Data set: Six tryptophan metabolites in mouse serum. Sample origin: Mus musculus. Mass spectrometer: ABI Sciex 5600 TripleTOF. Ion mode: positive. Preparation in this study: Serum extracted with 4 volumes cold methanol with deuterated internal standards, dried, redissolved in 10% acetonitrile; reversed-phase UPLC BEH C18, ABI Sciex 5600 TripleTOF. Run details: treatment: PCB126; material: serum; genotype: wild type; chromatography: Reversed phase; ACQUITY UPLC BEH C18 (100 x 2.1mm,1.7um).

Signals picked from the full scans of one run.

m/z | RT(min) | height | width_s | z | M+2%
355.1094 | 9.86 | 2.4e2 | 24 | - | -
195.1004 | 9.86 | 2.4e2 | 14 | - | -
385.2218 | 9.86 | 2.1e2 | 14 | - | -
351.1772 | 9.86 | 1.8e2 | 19 | - | -
327.1421 | 9.86 | 1.7e2 | 14 | - | -
116.0702 | 9.86 | 1.5e2 | 81 | - | -
239.0896 | 9.86 | 1.5e2 | 52 | - | -
372.0993 | 9.86 | 1.4e2 | 26 | - | -
445.2401 | 9.86 | 1.2e2 | 29 | - | -
401.2133 | 9.90 | 4.5e2 | 45 | - | -
191.1057 | 9.90 | 2.2e2 | 21 | - | -
454.3022 | 9.90 | 2.1e2 | 26 | - | -
279.1612 | 9.90 | 2.1e2 | 24 | - | -
295.1514 | 9.90 | 1.8e2 | 17 | - | -
128.9696 | 9.90 | 1.8e2 | 14 | - | -
311.1473 | 9.94 | 4.4e2 | 10 | - | -
315.1353 | 9.94 | 2.4e2 | 31 | - | -
315.0875 | 9.94 | 2.0e2 | 21 | - | -
932.4699 | 9.94 | 1.8e2 | 10 | - | -
459.2596 | 9.94 | 1.8e2 | 24 | - | -
931.9684 | 9.98 | 8.1e2 | 12 | - | -
931.8689 | 9.98 | 7.9e2 | 14 | - | -
931.6715 | 9.98 | 5.4e2 | 12 | 2 | -
847.1543 | 9.98 | 4.7e2 | 10 | - | -
847.5204 | 9.98 | 4.3e2 | 12 | - | -
847.2449 | 9.98 | 3.8e2 | 10 | - | -
69.0116 | 9.98 | 1.0e2 | 74 | - | -
932.0686 | 10.02 | 6.7e2 | 10 | - | -
268.1545 | 10.02 | 4.4e2 | 14 | - | -
299.1456 | 10.02 | 3.9e2 | 95 | - | -
343.1720 | 10.02 | 2.9e2 | 17 | - | -
395.2628 | 10.02 | 2.5e2 | 64 | - | -
303.8838 | 10.02 | 2.3e2 | 14 | - | -
281.1717 | 10.02 | 1.6e2 | 29 | - | -
125.0948 | 10.02 | 1.1e2 | 10 | - | -
389.2504 | 10.06 | 1.3e3 | 17 | 1 | -
299.1095 | 10.06 | 6.8e2 | 10 | - | -
225.1104 | 10.06 | 5.0e2 | 7 | - | -
384.2964 | 10.06 | 4.2e2 | 17 | - | -
251.1251 | 10.06 | 3.9e2 | 21 | - | -
124.0863 | 10.06 | 3.0e2 | 112 | - | -
186.2218 | 10.06 | 2.7e2 | 14 | - | -
533.3309 | 10.06 | 2.1e2 | 10 | - | -
193.1226 | 10.06 | 1.8e2 | 14 | - | -
275.8899 | 10.06 | 1.5e2 | 14 | - | -
374.2249 | 10.06 | 1.5e2 | 21 | - | -
207.1368 | 10.06 | 1.3e2 | 14 | - | -
414.2711 | 10.06 | 1.3e2 | 12 | - | -
191.1267 | 10.10 | 1.4e3 | 10 | - | -
275.0824 | 10.10 | 2.1e2 | 10 | - | -
251.1850 | 10.10 | 1.8e2 | 26 | - | -
279.0926 | 10.10 | 1.6e2 | 12 | - | -
90.5067 | 10.10 | 1.3e2 | 14 | - | -
112.9552 | 10.14 | 1.2e3 | 185 | - | -
122.0959 | 10.14 | 4.7e2 | 176 | - | -
367.2682 | 10.14 | 4.5e2 | 24 | - | -
371.3559 | 10.14 | 3.2e2 | 10 | - | -
512.3438 | 10.14 | 2.0e2 | 21 | - | -
344.1521 | 10.18 | 9.0e2 | 17 | - | -
425.3106 | 10.18 | 4.3e2 | 10 | - | -
467.3192 | 10.18 | 3.7e2 | 31 | - | -
71.9288 | 10.18 | 3.1e2 | 17 | - | -
366.1366 | 10.18 | 3.0e2 | 24 | - | -
133.9281 | 10.18 | 2.4e2 | 29 | - | -
236.9383 | 10.18 | 2.2e2 | 48 | - | -
241.1422 | 10.18 | 1.8e2 | 14 | - | -
373.2196 | 10.22 | 5.8e2 | 97 | - | -
313.9058 | 10.22 | 3.5e2 | 14 | - | -
98.9609 | 10.22 | 2.9e2 | 173 | - | -
932.0719 | 10.26 | 1.1e3 | 12 | - | -
974.7051 | 10.26 | 7.9e2 | 14 | - | -
489.3101 | 10.26 | 5.6e2 | 24 | - | -
265.1401 | 10.26 | 3.1e2 | 12 | - | -
233.1506 | 10.26 | 2.6e2 | 17 | - | -
932.2678 | 10.30 | 2.2e3 | 10 | 2 | -
775.5597 | 10.30 | 2.1e3 | 10 | - | -
383.1679 | 10.30 | 2.0e3 | 7 | - | -
846.3392 | 10.30 | 1.7e3 | 10 | 1 | -
932.1706 | 10.30 | 1.6e3 | 10 | 2 | -
845.4287 | 10.30 | 1.6e3 | 10 | - | -
934.6668 | 10.30 | 1.2e3 | 10 | 1 | -
847.6980 | 10.30 | 1.1e3 | 7 | - | -
775.7279 | 10.30 | 1.0e3 | 10 | - | -
934.4667 | 10.30 | 1.0e3 | 12 | 2 | -
425.1682 | 10.30 | 9.1e2 | 14 | 1 | -
848.0615 | 10.30 | 8.6e2 | 7 | - | -
934.2707 | 10.30 | 8.3e2 | 7 | - | -
933.5695 | 10.30 | 7.3e2 | 7 | - | -
933.4714 | 10.30 | 6.0e2 | 12 | - | -
937.7616 | 10.30 | 5.4e2 | 14 | - | -
936.7698 | 10.30 | 4.8e2 | 10 | - | -
849.7005 | 10.30 | 4.6e2 | 12 | - | -
939.6562 | 10.30 | 4.2e2 | 14 | - | -
933.6775 | 10.30 | 4.0e2 | 12 | - | -
850.8776 | 10.30 | 2.6e2 | 17 | - | -
383.2033 | 10.34 | 9.1e2 | 14 | - | -
950.4672 | 10.34 | 5.1e2 | 7 | - | -
295.1510 | 10.38 | 4.1e2 | 12 | - | -
223.1329 | 10.42 | 5.0e2 | 17 | - | -
371.1004 | 10.42 | 3.1e2 | 17 | - | -
361.1873 | 10.46 | 1.2e3 | 10 | - | -
933.1686 | 10.46 | 8.3e2 | 12 | - | -
343.1751 | 10.46 | 4.9e2 | 14 | - | -
241.8836 | 10.46 | 2.9e2 | 31 | - | -
984.3501 | 10.53 | 5.9e2 | 29 | - | -
236.1625 | 10.53 | 5.2e2 | 14 | - | -
988.7056 | 10.57 | 2.2e3 | 12 | - | -
873.1327 | 10.57 | 2.1e3 | 14 | - | -
988.2643 | 10.57 | 2.1e3 | 10 | 3 | -
875.4321 | 10.57 | 1.8e3 | 10 | 2 | -
974.1430 | 10.57 | 1.5e3 | 19 | - | -
979.0218 | 10.57 | 1.5e3 | 12 | 1 | 59
960.4765 | 10.57 | 1.5e3 | 14 | - | -
960.5849 | 10.57 | 1.4e3 | 12 | - | -
982.4618 | 10.57 | 1.4e3 | 14 | - | -
877.9300 | 10.57 | 1.4e3 | 14 | 2 | -
988.8093 | 10.57 | 1.4e3 | 12 | - | -
877.5259 | 10.57 | 1.3e3 | 21 | 2 | -
985.0165 | 10.57 | 1.2e3 | 17 | 3 | -
980.3617 | 10.57 | 1.2e3 | 14 | - | -
877.3233 | 10.57 | 1.2e3 | 17 | 2 | -
878.1313 | 10.57 | 1.2e3 | 7 | - | -
983.0194 | 10.57 | 1.2e3 | 17 | 3 | -
966.9188 | 10.57 | 1.2e3 | 17 | - | -
981.1284 | 10.57 | 1.2e3 | 21 | 1 | -
967.7189 | 10.57 | 1.2e3 | 12 | - | -
875.2347 | 10.57 | 1.1e3 | 10 | - | -
960.6976 | 10.57 | 1.1e3 | 12 | - | -
875.3301 | 10.57 | 1.1e3 | 12 | - | -
982.3590 | 10.57 | 1.1e3 | 10 | - | -
982.7975 | 10.57 | 1.1e3 | 17 | 1 | 91
960.8103 | 10.57 | 1.0e3 | 21 | - | -
876.1274 | 10.57 | 1.0e3 | 17 | - | -
981.4677 | 10.57 | 1.0e3 | 12 | - | -
878.7279 | 10.57 | 1.0e3 | 17 | 2 | -
984.2461 | 10.57 | 1.0e3 | 19 | 1 | -
980.8075 | 10.57 | 9.9e2 | 12 | - | -
987.3465 | 10.57 | 9.8e2 | 24 | - | -
878.8264 | 10.57 | 9.8e2 | 14 | - | -
879.0250 | 10.57 | 9.7e2 | 7 | - | -
877.2317 | 10.57 | 9.1e2 | 7 | 2 | -
980.1398 | 10.57 | 9.0e2 | 14 | - | -
978.2527 | 10.57 | 9.0e2 | 24 | 3 | -
984.0269 | 10.57 | 8.8e2 | 17 | - | -
986.3595 | 10.57 | 8.2e2 | 17 | - | -
985.4662 | 10.57 | 8.1e2 | 14 | - | -
873.0309 | 10.57 | 7.7e2 | 21 | - | -
966.8101 | 10.57 | 7.7e2 | 19 | - | -
985.5730 | 10.57 | 7.5e2 | 12 | - | -
812.4147 | 10.57 | 7.5e2 | 24 | - | -
986.7984 | 10.57 | 7.4e2 | 26 | - | -
880.3232 | 10.57 | 6.6e2 | 12 | - | -
961.0328 | 10.57 | 6.4e2 | 14 | - | -
992.7941 | 10.57 | 5.4e2 | 17 | - | -
993.0305 | 10.57 | 5.3e2 | 12 | - | -
955.9194 | 10.61 | 1.8e3 | 7 | 3 | -
935.5782 | 10.61 | 1.3e3 | 12 | - | -
966.3653 | 10.61 | 7.3e2 | 17 | 3 | -
984.5718 | 10.61 | 5.8e2 | 12 | - | -
966.2562 | 10.61 | 5.7e2 | 14 | - | -
879.6230 | 10.61 | 5.7e2 | 17 | - | -
991.3640 | 10.61 | 5.3e2 | 21 | - | -
969.8027 | 10.61 | 5.1e2 | 17 | - | -
881.4197 | 10.61 | 4.9e2 | 12 | - | -
979.5774 | 10.65 | 1.3e3 | 12 | 3 | -
950.5769 | 10.65 | 1.1e3 | 14 | - | -
978.2136 | 10.65 | 3.9e2 | 19 | - | -
973.8076 | 10.69 | 1.6e3 | 19 | - | -
986.4737 | 10.69 | 7.3e2 | 24 | - | -
986.2508 | 10.69 | 5.5e2 | 14 | - | -
990.8013 | 10.69 | 5.3e2 | 19 | - | -
980.3454 | 10.69 | 5.1e2 | 14 | 3 | -
554.3290 | 10.69 | 4.7e2 | 21 | - | -
968.0309 | 10.73 | 1.8e3 | 12 | - | -
874.0303 | 10.73 | 1.8e3 | 17 | - | -
971.5875 | 10.73 | 1.5e3 | 17 | - | -
971.6985 | 10.73 | 1.3e3 | 14 | - | -
975.0231 | 10.73 | 1.3e3 | 10 | - | -
973.6951 | 10.73 | 1.2e3 | 14 | - | -
874.2317 | 10.73 | 1.2e3 | 17 | - | -
965.2778 | 10.73 | 1.1e3 | 10 | - | -
986.6966 | 10.73 | 9.0e2 | 17 | - | -
874.3266 | 10.73 | 8.9e2 | 17 | - | -
877.1241 | 10.73 | 8.8e2 | 17 | - | -
966.4823 | 10.73 | 6.6e2 | 21 | - | -
978.6811 | 10.73 | 5.8e2 | 12 | - | -
987.1362 | 10.73 | 3.9e2 | 29 | - | -
965.4805 | 10.73 | 3.6e2 | 17 | - | -
973.9183 | 10.77 | 1.2e3 | 26 | 3 | -
967.2411 | 10.77 | 6.7e2 | 14 | - | -
979.3498 | 10.77 | 5.0e2 | 14 | - | -
383.2043 | 10.81 | 1.2e3 | 14 | - | -
325.1617 | 10.81 | 5.5e2 | 7 | - | -
480.2777 | 10.81 | 4.9e2 | 24 | - | -
275.1862 | 10.81 | 4.7e2 | 21 | - | -
983.3678 | 10.81 | 4.0e2 | 24 | - | -
315.1378 | 10.89 | 2.9e2 | 10 | - | -
55.0078 | 10.93 | 2.4e2 | 69 | - | -
261.1099 | 10.97 | 4.9e2 | 17 | - | -
71.9289 | 10.97 | 2.3e2 | 88 | - | -
217.1055 | 10.97 | 1.8e2 | 29 | - | -
988.0224 | 11.01 | 1.9e3 | 14 | 1 | -
988.1365 | 11.01 | 1.9e3 | 7 | - | -
986.4756 | 11.01 | 1.9e3 | 7 | - | -
986.9163 | 11.01 | 1.8e3 | 7 | 3 | -
988.3583 | 11.01 | 1.5e3 | 7 | 1 | -
989.5819 | 11.01 | 1.5e3 | 7 | - | -
986.8049 | 11.01 | 1.4e3 | 10 | 3 | -
986.6944 | 11.01 | 1.3e3 | 7 | 3 | -
990.4724 | 11.01 | 1.1e3 | 7 | - | -
989.9122 | 11.01 | 1.1e3 | 10 | 1 | -
986.0294 | 11.01 | 1.0e3 | 7 | - | -
257.1747 | 11.01 | 8.2e2 | 12 | - | -
992.1250 | 11.01 | 8.2e2 | 17 | - | -
979.0158 | 11.01 | 7.3e2 | 12 | - | -
984.0261 | 11.01 | 7.2e2 | 7 | - | -
970.6967 | 11.01 | 6.9e2 | 10 | - | -
996.3523 | 11.01 | 6.0e2 | 17 | - | -
367.2698 | 11.01 | 5.7e2 | 19 | - | -
978.8973 | 11.01 | 5.2e2 | 12 | - | -
489.3047 | 11.01 | 4.8e2 | 19 | - | -
994.8005 | 11.01 | 4.6e2 | 14 | - | -
186.9561 | 11.01 | 3.9e2 | 17 | - | -
213.1485 | 11.05 | 1.6e3 | 12 | - | -
983.8038 | 11.05 | 5.7e2 | 10 | 3 | -
992.2511 | 11.05 | 5.2e2 | 10 | - | -
985.2534 | 11.05 | 5.0e2 | 7 | 3 | -
983.5805 | 11.05 | 4.7e2 | 12 | 3 | -
313.1622 | 11.05 | 4.0e2 | 29 | - | -
992.5852 | 11.05 | 3.8e2 | 19 | - | -
994.5688 | 11.05 | 3.3e2 | 26 | - | -
990.7035 | 11.05 | 3.1e2 | 12 | 3 | -
970.4928 | 11.05 | 2.7e2 | 14 | - | -
102.0906 | 11.05 | 1.4e2 | 29 | - | -
253.1425 | 11.09 | 8.0e2 | 19 | - | -
255.1585 | 11.09 | 5.3e2 | 21 | - | -
427.1960 | 11.09 | 3.7e2 | 14 | - | -
249.1485 | 11.09 | 2.5e2 | 12 | - | -
89.9393 | 11.09 | 2.4e2 | 33 | - | -
371.2043 | 11.09 | 2.0e2 | 29 | - | -
258.8863 | 11.09 | 1.3e2 | 26 | - | -
343.1716 | 11.13 | 3.4e2 | 50 | - | -
184.9863 | 11.13 | 2.9e2 | 19 | - | -
124.0864 | 11.13 | 2.5e2 | 31 | - | -
208.9439 | 11.13 | 2.1e2 | 24 | - | -
267.1568 | 11.13 | 1.6e2 | 24 | - | -
61.0071 | 11.13 | 1.6e2 | 29 | - | -
99.9686 | 11.13 | 1.4e2 | 17 | - | -
90.5064 | 11.13 | 1.2e2 | 14 | - | -
158.9611 | 11.17 | 1.8e3 | 102 | 1 | -
299.1479 | 11.17 | 4.8e2 | 19 | - | -
409.2835 | 11.17 | 4.3e2 | 12 | - | -
351.2373 | 11.17 | 3.6e2 | 10 | - | -
445.2764 | 11.17 | 3.6e2 | 10 | - | -
82.9965 | 11.17 | 3.3e2 | 52 | - | -
185.0786 | 11.17 | 3.2e2 | 7 | - | -
401.2116 | 11.17 | 3.2e2 | 24 | - | -
519.3135 | 11.17 | 2.9e2 | 21 | - | -
197.0778 | 11.17 | 2.8e2 | 19 | - | -
243.1196 | 11.17 | 2.8e2 | 24 | - | -
323.1840 | 11.17 | 2.6e2 | 19 | - | -
254.1464 | 11.17 | 2.6e2 | 12 | - | -
313.9053 | 11.17 | 2.2e2 | 21 | - | -
227.0885 | 11.17 | 2.0e2 | 29 | - | -
84.9943 | 11.17 | 2.0e2 | 31 | - | -
395.2660 | 11.17 | 1.9e2 | 17 | - | -
311.1835 | 11.17 | 1.9e2 | 12 | - | -
223.1683 | 11.17 | 1.6e2 | 10 | - | -
156.9660 | 11.17 | 1.5e2 | 29 | - | -
112.9555 | 11.21 | 1.1e3 | 90 | - | -
389.2519 | 11.21 | 6.5e2 | 29 | - | -
275.1248 | 11.21 | 5.5e2 | 14 | - | -
447.2917 | 11.21 | 5.5e2 | 24 | - | -
141.9582 | 11.21 | 5.3e2 | 95 | - | -
357.1897 | 11.21 | 4.5e2 | 24 | - | -
113.9626 | 11.21 | 4.5e2 | 88 | - | -
392.2270 | 11.21 | 4.2e2 | 17 | - | -
235.1314 | 11.21 | 4.1e2 | 12 | - | -
673.2288 | 11.21 | 3.8e2 | 21 | - | -
373.1841 | 11.21 | 3.5e2 | 10 | - | -
115.9634 | 11.21 | 3.4e2 | 19 | - | -
241.1049 | 11.21 | 2.9e2 | 17 | - | -
133.9290 | 11.21 | 2.5e2 | 21 | - | -
131.9298 | 11.21 | 2.2e2 | 26 | - | -
241.8854 | 11.21 | 2.1e2 | 10 | - | -
145.9293 | 11.21 | 2.1e2 | 14 | - | -
55.9340 | 11.21 | 2.0e2 | 88 | - | -
97.9680 | 11.21 | 2.0e2 | 29 | - | -
100.9562 | 11.21 | 1.9e2 | 12 | - | -
211.0942 | 11.21 | 1.6e2 | 17 | - | -
85.9408 | 11.21 | 1.4e2 | 31 | - | -
190.9318 | 11.21 | 1.3e2 | 10 | - | -
145.9533 | 11.21 | 1.3e2 | 12 | - | -
277.1415 | 11.25 | 6.9e2 | 31 | - | -
237.1489 | 11.25 | 6.5e2 | 31 | - | -
209.1172 | 11.25 | 6.2e2 | 12 | - | -
149.0235 | 11.25 | 2.9e2 | 12 | - | -
143.9585 | 11.25 | 2.3e2 | 31 | - | -
269.1376 | 11.25 | 1.9e2 | 31 | - | -
108.0806 | 11.25 | 1.7e2 | 29 | - | -
487.3051 | 11.29 | 4.5e2 | 14 | - | -
428.1121 | 11.29 | 3.1e2 | 10 | - | -
53.0152 | 11.29 | 3.1e2 | 124 | - | -
271.0942 | 11.33 | 3.9e2 | 17 | - | -
935.4607 | 11.41 | 6.5e2 | 17 | - | -
172.9767 | 11.41 | 3.4e2 | 12 | - | -
309.2039 | 11.41 | 2.9e2 | 10 | - | -
915.5797 | 11.45 | 1.3e3 | 17 | - | -
977.9307 | 11.48 | 8.9e2 | 14 | - | -
860.7592 | 11.48 | 7.8e2 | 14 | - | -
915.5362 | 11.48 | 7.2e2 | 14 | - | -
915.7456 | 11.48 | 3.7e2 | 14 | - | -
429.2608 | 11.56 | 2.0e3 | 7 | - | -
371.2587 | 11.56 | 1.9e3 | 7 | - | -
343.2633 | 11.56 | 1.3e3 | 7 | - | -
425.3109 | 11.56 | 5.7e2 | 10 | - | -
878.9241 | 11.56 | 2.5e2 | 24 | - | -
89.9392 | 11.56 | 1.9e2 | 48 | - | -
367.2109 | 11.60 | 3.7e2 | 12 | - | -
299.1474 | 11.60 | 3.7e2 | 14 | - | -
568.3352 | 11.60 | 2.8e2 | 21 | - | -
214.1139 | 11.64 | 1.3e2 | 14 | - | -
339.1787 | 11.68 | 8.4e2 | 10 | - | -
673.2303 | 11.68 | 4.7e2 | 24 | - | -
68.9933 | 11.68 | 2.3e2 | 93 | - | -
277.1418 | 11.72 | 1.2e3 | 10 | - | -
268.1881 | 11.76 | 8.6e2 | 12 | - | -
193.1581 | 11.76 | 4.4e2 | 12 | - | -
117.9343 | 11.76 | 3.0e2 | 90 | - | -
128.9509 | 11.76 | 3.0e2 | 88 | - | -
175.1479 | 11.76 | 2.1e2 | 14 | - | -
145.9294 | 11.76 | 1.6e2 | 26 | - | -
211.1688 | 11.80 | 1.0e3 | 12 | - | -
383.1832 | 11.80 | 7.5e2 | 10 | - | -
283.1730 | 11.80 | 6.8e2 | 7 | - | -
413.2644 | 11.80 | 4.8e2 | 12 | - | -
197.0777 | 11.80 | 4.4e2 | 24 | - | -
110.0082 | 11.80 | 3.5e2 | 57 | - | -
484.3510 | 11.80 | 3.1e2 | 12 | - | -
299.1839 | 11.80 | 3.0e2 | 31 | - | -
343.1735 | 11.80 | 3.0e2 | 52 | - | -
125.9853 | 11.80 | 2.8e2 | 52 | - | -
351.2183 | 11.80 | 2.7e2 | 14 | - | -
133.9288 | 11.80 | 2.2e2 | 19 | - | -
97.9990 | 11.80 | 2.1e2 | 14 | - | -
81.9369 | 11.80 | 1.9e2 | 19 | - | -
159.9630 | 11.80 | 1.9e2 | 45 | - | -
114.9709 | 11.80 | 1.8e2 | 14 | - | -
149.0230 | 11.80 | 1.7e2 | 12 | - | -
241.8849 | 11.80 | 1.7e2 | 14 | - | -
368.2676 | 11.80 | 1.7e2 | 26 | - | -
85.9405 | 11.80 | 1.6e2 | 14 | - | -
158.1537 | 11.84 | 9.9e2 | 10 | - | -
371.2056 | 11.84 | 8.1e2 | 12 | - | -
253.1427 | 11.84 | 4.9e2 | 21 | - | -
295.1884 | 11.88 | 2.3e2 | 14 | - | -
207.1374 | 11.92 | 3.5e2 | 7 | - | -
255.1586 | 11.96 | 1.5e3 | 10 | - | -
277.1413 | 11.96 | 1.4e3 | 12 | - | -
371.1038 | 11.96 | 3.3e2 | 52 | - | -
223.1689 | 11.96 | 3.0e2 | 7 | - | -
238.1515 | 11.96 | 2.2e2 | 36 | - | -
415.2267 | 11.96 | 1.7e2 | 33 | - | -
253.1796 | 11.96 | 1.7e2 | 19 | - | -
315.1370 | 11.96 | 1.3e2 | 10 | - | -
339.1788 | 12.00 | 7.3e2 | 10 | - | -
199.0939 | 12.00 | 5.6e2 | 29 | - | -
427.2097 | 12.00 | 4.7e2 | 12 | - | -
353.2310 | 12.00 | 4.5e2 | 17 | - | -
341.1922 | 12.00 | 3.1e2 | 26 | - | -
486.2804 | 12.00 | 2.5e2 | 29 | - | -
353.1610 | 12.00 | 2.4e2 | 7 | - | -
194.1182 | 12.00 | 2.3e2 | 12 | - | -
263.1620 | 12.00 | 2.0e2 | 14 | - | -
223.1316 | 12.00 | 1.9e2 | 24 | - | -
371.3198 | 12.00 | 1.8e2 | 21 | - | -
528.3747 | 12.00 | 1.6e2 | 14 | - | -
311.1830 | 12.04 | 8.9e2 | 10 | - | -
305.1656 | 12.04 | 4.5e2 | 24 | - | -
307.1884 | 12.04 | 3.7e2 | 12 | - | -
185.0789 | 12.04 | 1.7e2 | 21 | - | -
142.9649 | 12.04 | 1.7e2 | 29 | - | -
116.0701 | 12.04 | 1.5e2 | 24 | - | -
214.1127 | 12.04 | 1.3e2 | 12 | - | -
227.1635 | 12.08 | 1.7e3 | 14 | - | -
267.1571 | 12.08 | 7.0e2 | 10 | - | -
221.1524 | 12.12 | 5.3e2 | 64 | - | -
442.3368 | 12.12 | 2.3e2 | 31 | - | -
550.3132 | 12.16 | 7.9e2 | 10 | - | -
289.1403 | 12.16 | 5.4e2 | 17 | - | -
294.1719 | 12.16 | 4.5e2 | 12 | - | -
409.2822 | 12.16 | 3.7e2 | 17 | - | -
475.3412 | 12.16 | 3.7e2 | 17 | - | -
471.2347 | 12.16 | 3.5e2 | 24 | - | -
257.2460 | 12.16 | 2.6e2 | 38 | - | -
320.1599 | 12.16 | 2.4e2 | 19 | - | -
67.0215 | 12.16 | 2.3e2 | 97 | - | -
369.1885 | 12.16 | 2.3e2 | 33 | - | -
78.9989 | 12.16 | 2.1e2 | 24 | - | -
473.3249 | 12.20 | 1.4e3 | 14 | - | -
